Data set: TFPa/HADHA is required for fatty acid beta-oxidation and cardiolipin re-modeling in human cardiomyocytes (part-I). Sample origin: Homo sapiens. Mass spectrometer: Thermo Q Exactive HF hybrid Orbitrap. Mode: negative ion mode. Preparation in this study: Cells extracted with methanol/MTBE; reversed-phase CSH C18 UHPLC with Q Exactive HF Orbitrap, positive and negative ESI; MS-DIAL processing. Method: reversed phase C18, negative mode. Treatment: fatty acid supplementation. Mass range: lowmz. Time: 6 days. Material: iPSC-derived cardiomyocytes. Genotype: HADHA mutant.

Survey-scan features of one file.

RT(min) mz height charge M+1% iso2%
3.12 282.2522 2.0e5 - - -
3.12 287.9942 1.9e5 - - -
3.12 434.3386 1.8e5 - - -
3.12 222.0169 1.4e5 - - -
3.13 515.3506 6.6e5 - - -
3.13 220.0196 6.4e5 - - -
3.13 419.3196 6.4e5 - - -
3.13 289.1747 3.2e5 - - -
3.13 277.5331 2.4e5 - - -
3.13 166.0320 1.5e5 - - -
3.14 344.1353 4.8e5 - - -
3.14 450.3150 4.0e5 - - -
3.14 119.0239 2.8e5 - - -
3.14 403.3064 8.3e5 1 34 -
3.14 144.0556 3.1e5 - - -
3.15 212.0190 8.1e5 1 11 -
3.15 134.0349 3.1e5 - - -
3.16 212.0529 1.4e5 - - -
3.17 212.1278 5.9e5 - - -
3.17 141.0001 5.2e5 - - -
3.17 208.3526 1.4e5 - - -
3.17 211.2269 2.0e5 - - -
3.18 212.9269 1.8e5 - - -
3.18 121.9428 1.4e5 - - -
3.19 106.0398 5.2e5 - - -
3.19 511.4007 3.4e5 - - -
3.19 393.2837 2.5e5 1 14 -
3.20 525.4162 6.1e5 1 23 -
3.20 447.3848 3.1e5 - - -
3.20 501.3721 2.8e5 - - -
3.20 114.9350 2.6e5 - - -
3.20 528.3907 2.4e5 - - -
3.20 134.8935 2.3e5 - - -
3.20 116.9196 1.3e5 - - -
3.20 405.3036 1.2e5 - - -
3.20 212.0155 6.3e5 - - -
3.20 120.0555 4.7e5 - - -
3.20 119.9458 4.6e5 - - -
3.20 479.3744 3.1e5 1 28 -
3.20 279.2328 1.8e5 - - -
3.21 212.0651 7.2e5 - - -
3.22 443.3380 1.7e5 - - -
3.23 393.2768 9.1e5 1 22 31
3.23 477.3587 2.3e5 1 43 -
3.23 192.9578 1.2e5 - - -
3.23 435.3483 2.6e5 - - -
3.23 220.0197 1.3e5 - - -
3.23 223.0198 1.3e5 - - -
3.23 212.0968 1.2e5 - - -
3.24 141.0000 4.9e5 - - -
3.24 246.9811 1.6e5 - - -
3.25 212.1313 8.5e5 - - -
3.25 143.9903 1.7e5 - - -
3.25 212.0215 4.4e5 - - -
3.25 112.9844 3.1e5 - - -
3.25 212.0556 1.9e5 - - -
3.25 258.2518 1.4e5 - - -
3.26 445.3693 1.4e5 - - -
3.27 243.9530 1.7e5 - - -
3.27 222.9364 1.2e5 - - -
3.28 115.9195 7.7e5 - - -
3.28 463.3795 2.3e5 - - -
3.28 499.3567 1.9e5 - - -
3.28 509.3849 1.8e5 - - -
3.28 215.8997 1.3e5 - - -
3.28 655.1599 9.9e5 1 61 49
3.28 297.0471 6.9e5 - - -
3.28 223.0279 5.5e5 - - -
3.28 166.0396 3.0e5 - - -
3.28 646.1319 3.0e5 - - -
3.28 240.0584 2.5e5 - - -
3.28 523.4006 2.5e5 - - -
3.28 149.0085 2.4e5 - - -
3.28 672.1506 2.1e5 - - -
3.28 241.0563 1.6e5 - - -
3.28 299.0437 1.5e5 - - -
3.29 645.1309 4.2e5 - - -
3.29 119.9458 4.0e5 - - -
3.29 647.1280 2.8e5 - - -
3.30 395.2654 1.2e5 - - -
3.31 284.9906 1.7e5 - - -
3.32 286.1114 1.5e5 - - -
3.32 208.3499 1.4e5 - - -
3.33 419.3199 1.0e6 1 27 -
3.33 331.2674 9.7e5 1 21 -
3.33 358.1513 6.1e5 1 26 -
3.33 202.9868 5.7e5 - - -
3.33 188.9710 5.3e5 - - -
3.33 344.1354 4.6e5 - - -
3.33 141.0522 3.7e5 - - -
3.33 365.2673 3.3e5 - - -
3.33 127.0365 2.6e5 - - -
3.33 389.2911 2.5e5 - - -
3.33 302.0886 2.3e5 - - -
3.33 174.9532 2.1e5 - - -
3.33 262.9763 1.8e5 - - -
3.33 337.2361 1.7e5 - - -
3.33 166.0320 1.6e5 - - -
3.33 267.2329 1.3e5 - - -
3.33 203.0567 1.2e5 - - -
